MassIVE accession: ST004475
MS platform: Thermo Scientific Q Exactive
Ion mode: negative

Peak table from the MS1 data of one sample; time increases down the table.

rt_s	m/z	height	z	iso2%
337	134.945	5.2e4	-	-
337	155.501	4.1e4	-	-
337	158.970	1.4e5	-	-
337	490.857	1.0e5	-	-
337	294.903	8.9e4	-	-
337	294.960	6.6e4	-	-
337	220.996	5.9e4	-	-
337	614.927	4.6e4	-	-
338	490.914	9.5e4	-	-
338	145.968	4.8e4	-	-
338	171.006	4.3e4	-	-
338	730.876	4.2e4	-	-
338	76.012	4.1e4	-	-
338	450.617	4.0e4	-	-
338	394.935	3.8e4	-	-
338	281.248	3.7e4	-	-
338	584.865	3.7e4	-	-
339	158.925	2.2e5	-	-
339	392.880	1.2e5	-	-
339	85.999	2.9e5	-	-
339	74.024	1.1e5	-	-
339	153.056	4.2e4	-	-
340	516.950	8.3e4	-	-
340	183.102	8.0e4	-	-
340	182.955	6.7e4	-	-
340	97.029	5.7e4	-	-
340	125.097	4.6e4	-	-
340	284.267	4.5e4	-	-
340	303.181	4.1e4	-	-
340	473.275	4.0e4	-	-
340	453.896	3.8e4	-	-
340	417.249	3.7e4	-	-
340	245.103	3.6e4	-	-
340	303.233	3.2e4	-	-
340	180.957	1.5e5	-	-
340	433.244	9.7e4	-	-
340	411.982	8.9e4	-	-
340	357.192	7.0e4	-	-
340	495.281	6.8e4	-	-
340	314.005	6.7e4	-	-
340	373.187	6.1e4	-	-
340	479.286	5.5e4	-	-
340	99.047	5.3e4	-	-
340	110.036	4.8e4	-	-
340	359.207	4.6e4	-	-
340	167.071	4.5e4	-	-
340	475.254	4.2e4	-	-
340	379.233	4.0e4	-	-
340	164.035	3.5e4	-	-
340	419.265	3.3e4	-	-
340	105.038	3.3e4	-	-
341	155.072	3.4e5	-	-
341	459.326	2.8e5	1	-
341	97.066	1.9e5	-	-
341	363.202	1.8e5	-	-
341	379.197	1.5e5	-	-
341	205.989	1.5e5	-	-
341	135.045	1.3e5	-	-
341	305.160	1.3e5	-	-
341	265.075	1.2e5	-	-
341	391.197	1.1e5	-	-
341	352.213	1.0e5	-	-
341	519.347	9.4e4	1	-
341	241.108	8.9e4	-	-
341	301.166	7.6e4	-	-
341	275.150	7.4e4	-	-
341	377.218	6.4e4	-	-
341	431.228	6.1e4	-	-
341	415.234	6.0e4	-	-
341	345.192	5.7e4	-	-
341	435.260	5.5e4	-	-
341	161.081	5.2e4	-	-
341	291.145	4.9e4	-	-
341	359.171	4.9e4	-	-
341	71.013	4.7e4	-	-
341	511.276	4.4e4	-	-
341	152.035	4.3e4	-	-
341	519.317	4.2e4	-	-
341	125.061	4.1e4	-	-
341	491.286	4.1e4	-	-
341	177.092	4.1e4	-	-
341	283.155	4.0e4	-	-
341	185.093	3.9e4	-	-
341	421.208	3.8e4	-	-
341	183.060	3.7e4	-	-
341	166.051	3.7e4	-	-
341	271.119	3.5e4	-	-
341	509.958	3.5e4	-	-
341	99.045	1.7e5	-	-
341	150.002	1.6e5	-	-
341	437.239	1.4e5	1	-
341	259.118	1.3e5	-	-
341	168.066	1.3e5	-	-
341	275.065	1.2e5	-	-
341	375.202	1.2e5	-	-
341	421.244	1.1e5	1	-
341	333.155	1.0e5	-	-
341	419.228	9.9e4	-	-
341	361.187	9.9e4	-	-
341	299.150	9.7e4	-	-
341	95.050	9.4e4	-	-
341	137.061	8.8e4	-	-
341	111.045	8.6e4	-	-
341	150.056	8.2e4	-	-
341	321.155	8.0e4	-	-
341	331.176	7.9e4	-	-
341	273.134	7.3e4	-	-
341	217.108	7.0e4	-	-
341	347.171	6.8e4	-	-
341	177.077	6.7e4	-	-
341	183.066	6.5e4	-	-
341	124.052	6.4e4	-	-
341	243.124	6.4e4	-	-
341	321.192	6.3e4	-	-
341	239.060	6.2e4	-	-
341	461.275	6.1e4	-	-
341	319.176	6.1e4	-	-
341	449.239	6.0e4	-	-
341	122.061	5.8e4	-	-
341	405.213	5.6e4	-	-
341	535.311	5.5e4	-	-
341	435.223	5.4e4	-	-
341	463.254	5.3e4	-	-
341	417.213	5.2e4	-	-
341	335.171	5.2e4	-	-
341	389.218	5.1e4	-	-
341	393.213	5.0e4	-	-
341	403.264	4.8e4	-	-
341	225.113	4.8e4	-	-
341	221.155	4.7e4	-	-
341	235.181	4.7e4	-	-
341	195.102	4.6e4	-	-
341	243.009	4.6e4	-	-
341	507.280	4.6e4	-	-
341	253.086	4.5e4	-	-
341	213.077	4.5e4	-	-
341	223.028	4.1e4	-	-
341	461.239	4.1e4	-	-
341	109.030	4.0e4	-	-
341	445.244	4.0e4	-	-
341	333.192	3.9e4	-	-
341	245.139	3.8e4	-	-
341	553.322	3.6e4	-	-
341	201.124	3.6e4	-	-
341	509.296	3.5e4	-	-
341	517.301	3.5e4	-	-
341	535.290	3.4e4	-	-
341	303.145	3.3e4	-	-
341	234.150	3.2e4	-	-
341	153.067	3.2e4	-	-
342	103.957	3.2e5	-	-
342	317.160	1.5e5	-	-
342	88.040	1.3e5	-	-
342	123.056	1.1e5	-	-
342	477.270	9.6e4	-	-
342	403.233	7.6e4	-	-
342	215.092	7.1e4	-	-
342	203.092	6.0e4	-	-
342	315.145	5.9e4	-	-
342	151.051	5.9e4	-	-
342	148.906	5.6e4	-	-
342	118.010	5.2e4	-	-
342	493.265	5.2e4	-	-
342	329.160	5.0e4	-	-
342	204.968	5.0e4	-	-
342	152.047	4.8e4	-	-
342	175.061	4.4e4	-	-
342	151.076	4.1e4	-	-
342	327.181	4.1e4	-	-
342	139.040	3.9e4	-	-
342	285.182	3.8e4	-	-
342	219.087	3.8e4	-	-
342	401.218	3.7e4	-	-
342	343.176	3.5e4	-	-
342	152.072	3.4e4	-	-
343	105.955	1.6e5	-	-
343	126.056	1.3e5	-	-
343	224.165	1.1e5	-	-
343	127.040	1.0e5	-	-
343	215.051	9.2e4	-	-
343	94.030	4.6e4	-	-
343	142.023	4.5e4	-	-
343	90.028	4.1e4	-	-
343	257.139	4.0e4	-	-
343	124.040	3.8e4	-	-
343	195.077	3.5e4	-	-
343	118.030	3.4e4	-	-
343	182.988	3.5e5	-	-
343	186.103	1.7e5	-	-
343	203.023	1.6e5	-	-
343	96.970	7.6e4	-	-
343	251.097	6.9e4	-	-
343	100.004	4.8e4	-	-
343	474.883	4.2e4	-	-
343	87.020	3.4e4	-	-
344	219.002	1.6e5	-	-
344	109.041	1.0e5	-	-
344	112.040	8.1e4	-	-
344	179.918	7.7e4	-	-
344	96.960	7.3e4	-	-
344	154.947	6.2e4	-	-
344	105.017	3.8e5	-	-
344	146.908	3.4e5	-	-
344	127.897	3.1e5	-	-
344	114.936	3.0e5	-	-
344	134.865	2.9e5	-	-
344	94.981	2.7e5	-	-
344	171.958	2.5e5	-	-
344	162.940	2.2e5	-	-
344	138.020	1.9e5	-	-
344	218.006	1.7e5	-	-
344	104.021	1.7e5	-	-
344	148.906	1.6e5	-	-
344	174.992	1.5e5	-	-
344	117.019	1.5e5	-	-
344	130.061	1.4e5	-	-
344	116.935	1.4e5	-	-
344	173.956	1.1e5	-	-
344	95.025	8.8e4	-	-
344	82.041	7.3e4	-	-
344	128.045	6.1e4	-	-
344	82.030	5.6e4	-	-
344	215.837	4.7e4	-	-
344	149.024	4.5e4	-	-
344	129.019	3.4e4	-	-
345	158.939	2.1e5	-	-
345	119.976	1.4e5	-	-
345	116.929	1.1e5	-	-
345	195.051	1.1e5	-	-
345	159.066	1.0e5	-	-
345	172.958	9.8e4	-	-
345	137.025	9.4e4	-	-
345	135.971	5.7e4	-	-
345	122.025	5.3e4	-	-
345	166.014	4.0e4	-	-
346	73.029	2.8e5	-	-
346	418.974	2.5e5	-	-
346	190.015	2.4e5	-	-
346	379.197	2.1e5	-	-
346	311.168	1.7e5	-	-
346	278.986	1.5e5	-	-
346	305.160	1.4e5	-	-
346	437.239	1.4e5	-	-
346	72.009	1.3e5	-	-
346	245.043	8.6e4	-	-
346	95.050	8.3e4	-	-
346	120.017	7.2e4	-	-
346	376.963	4.9e4	-	-
346	102.056	4.1e4	-	-
346	265.075	2.1e5	-	-
346	363.203	1.7e5	-	-
346	307.998	1.6e5	-	-
346	157.123	1.1e5	-	-
347	299.006	3.7e5	-	-
347	528.066	3.2e5	-	-
347	381.009	3.1e5	-	-
347	390.000	2.3e5	-	-
347	180.957	1.6e5	-	-
347	328.984	1.4e5	-	-
347	463.012	2.5e5	-	-
347	545.015	2.1e5	-	-
347	895.018	2.0e5	-	-
347	137.991	1.4e5	-	-
348	809.523	2.7e5	-	-
348	82.003	1.9e5	-	-
348	203.032	2.9e5	-	-
348	157.012	2.2e5	-	-
348	171.027	1.6e5	-	-
349	304.856	2.7e5	-	-
349	619.019	2.3e5	-	-
349	635.015	7.4e4	-	-
349	897.498	3.1e5	-	-
349	225.027	2.8e5	-	-
349	447.034	2.4e5	-	-
350	210.000	3.1e5	-	-
350	198.975	2.0e5	-	-
350	973.528	1.8e5	-	-
350	675.040	9.5e4	-	-
351	551.443	3.8e5	-	-
351	444.985	3.5e5	-	-
351	973.026	3.1e5	-	-
351	632.522	2.6e5	-	-
351	714.423	2.1e5	-	-
351	892.027	2.0e5	-	-
351	526.987	1.8e5	-	-
351	85.595	8.2e4	-	-
351	97.026	7.3e4	-	-
351	537.016	3.6e5	-	-
351	633.540	3.0e5	-	-
351	306.197	1.7e5	-	-
351	715.647	1.5e5	-	-
352	636.043	3.3e5	-	-
352	82.003	2.9e5	-	-
352	282.975	9.2e4	-	-
352	554.040	3.8e5	-	-
352	727.520	3.4e5	-	-
352	718.046	3.0e5	-	-
352	686.519	2.4e5	-	-
352	798.545	2.2e5	-	-
352	155.032	1.8e5	-	-
352	608.990	1.8e5	-	-
352	577.549	1.0e5	-	-
352	908.018	1.0e5	-	-
352	140.009	9.9e4	-	-
352	388.273	9.8e4	-	-
352	223.068	7.6e4	-	-
353	701.022	2.3e5	-	-
353	691.187	2.1e5	-	-
353	800.049	1.8e5	-	-
353	850.524	3.0e5	-	-
353	591.024	2.7e5	-	-
353	304.968	9.7e4	-	-
354	891.525	2.7e5	-	-
354	469.360	2.4e5	-	-
354	740.002	2.4e5	-	-
354	785.015	1.9e5	-	-
354	365.032	1.7e5	-	-
354	744.012	1.4e5	-	-
355	304.963	1.6e5	-	-
355	774.075	7.8e4	-	-
355	82.003	3.1e5	-	-
355	305.082	1.2e5	-	-
355	493.994	8.7e4	-	-
355	130.060	8.6e4	-	-
355	125.993	6.2e4	-	-
356	692.072	1.9e5	-	-
356	768.521	3.8e5	-	-
356	645.517	2.1e5	-	-
356	810.024	1.8e5	-	-
357	201.057	3.5e5	-	-
357	604.014	2.9e5	-	-
357	553.011	2.1e5	-	-
357	822.004	1.8e5	-	-
357	140.799	1.2e5	-	-
357	139.748	8.8e4	-	-
357	728.022	6.0e4	-	-
358	657.999	2.3e5	-	-
358	892.025	6.7e4	-	-
358	904.008	2.2e5	-	-
358	510.024	1.8e5	-	-
358	157.012	1.5e5	-	-
358	851.025	1.3e5	-	-
358	632.529	4.5e4	-	-
359	468.707	2.7e5	-	-
359	428.022	1.9e5	-	-
359	116.035	4.6e4	-	-
360	610.069	2.4e5	-	-
360	124.002	2.3e5	-	-
360	550.618	1.6e5	-	-
360	305.855	1.2e5	-	-
360	197.043	5.5e4	-	-
361	697.997	2.6e5	2	-
361	469.351	2.3e5	-	-
361	575.996	2.0e5	1	-
361	780.000	1.9e5	2	-
361	627.018	1.5e5	-	-
361	141.286	1.2e5	-	-
361	529.037	6.0e4	-	-
361	615.995	2.3e5	2	-
361	944.004	2.0e5	-	-
361	891.525	1.9e5	-	-
361	862.003	1.9e5	-	-
361	657.497	1.6e5	-	-
361	739.501	1.5e5	-	-
361	119.054	1.4e5	-	-
361	986.010	1.2e5	-	-
362	140.856	2.1e5	-	-
362	111.020	1.7e5	-	-
362	791.981	1.1e5	-	-
362	821.503	7.9e4	-	-
362	222.983	4.9e4	-	-
362	404.003	4.7e4	-	-
362	130.060	2.0e5	-	-
362	365.031	1.9e5	-	-
362	533.992	1.3e5	-	-
362	199.009	1.1e5	-	-
362	140.975	1.0e5	-	-
363	283.028	3.1e5	-	-
363	203.032	2.3e5	-	-
363	137.991	1.8e5	-	-
363	122.022	1.1e5	-	-
363	198.975	1.0e5	-	-
363	155.032	8.8e4	-	-
364	463.012	3.0e5	-	-
364	844.962	1.3e5	-	-
364	460.330	1.2e5	-	-
364	142.996	9.7e4	-	-
364	696.989	7.9e4	-	-
364	141.171	6.6e4	-	-
364	594.989	4.5e4	-	-
364	627.975	1.8e5	-	-
364	750.980	9.2e4	-	-
364	709.021	9.0e4	-	-
364	535.290	7.9e4	-	-
365	386.784	3.8e5	-	-
365	245.043	3.5e5	-	-
365	447.066	1.0e5	-	-
365	365.063	9.5e4	-	-
365	926.965	8.4e4	-	-
365	92.034	7.9e4	-	-
